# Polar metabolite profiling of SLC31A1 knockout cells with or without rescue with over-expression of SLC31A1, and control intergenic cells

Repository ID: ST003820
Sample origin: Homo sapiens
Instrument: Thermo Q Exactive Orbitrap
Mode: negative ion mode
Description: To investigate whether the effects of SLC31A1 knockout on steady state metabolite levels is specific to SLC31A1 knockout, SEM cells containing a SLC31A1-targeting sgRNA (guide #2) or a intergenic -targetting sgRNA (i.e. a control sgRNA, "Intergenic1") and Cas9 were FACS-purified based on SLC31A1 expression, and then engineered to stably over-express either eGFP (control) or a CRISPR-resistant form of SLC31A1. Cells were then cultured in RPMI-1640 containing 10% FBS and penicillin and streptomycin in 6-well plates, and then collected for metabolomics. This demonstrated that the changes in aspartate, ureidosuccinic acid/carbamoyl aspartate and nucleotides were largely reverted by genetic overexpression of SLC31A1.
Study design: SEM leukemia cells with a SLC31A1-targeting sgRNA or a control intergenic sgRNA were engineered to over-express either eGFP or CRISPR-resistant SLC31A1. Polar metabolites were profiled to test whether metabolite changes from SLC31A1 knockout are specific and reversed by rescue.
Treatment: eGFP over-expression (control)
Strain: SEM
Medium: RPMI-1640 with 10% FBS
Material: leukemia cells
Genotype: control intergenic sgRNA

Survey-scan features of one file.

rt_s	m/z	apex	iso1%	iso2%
373	362.963	2.8e5	-	-
375	464.004	1.7e6	25	-
375	148.044	8.4e5	-	-
375	112.015	4.6e5	-	-
375	177.040	4.1e5	-	-
375	112.004	3.1e5	-	-
375	461.904	2.9e5	-	-
375	395.023	2.8e5	-	-
376	309.915	2.6e5	-	-
376	216.992	4.9e5	-	-
376	89.026	3.7e5	-	-
376	98.025	3.5e5	-	-
376	363.012	3.4e5	-	-
378	561.987	5.3e5	22	-
378	394.751	3.8e5	-	-
378	137.024	2.8e5	-	-
379	203.083	2.0e6	15	-
379	275.979	1.3e6	-	-
379	273.976	8.7e5	-	-
379	494.890	7.2e5	-	-
379	834.901	6.5e5	-	-
379	154.996	6.5e5	-	-
379	196.979	5.7e5	-	-
379	394.916	5.2e5	-	-
379	583.014	4.5e5	-	-
379	321.985	4.4e5	-	-
379	261.042	4.1e5	-	-
379	394.900	3.7e5	-	-
379	200.017	3.5e5	-	-
379	211.018	3.4e5	-	-
379	814.919	3.2e5	-	-
379	379.007	3.1e5	-	-
379	274.074	2.7e5	-	-
379	422.996	2.6e5	-	-
381	148.044	1.4e6	-	-
382	261.042	3.4e5	-	-
384	122.025	8.2e5	-	-
384	199.991	3.0e5	-	-
384	164.072	2.7e5	-	-
386	87.996	2.9e5	-	-
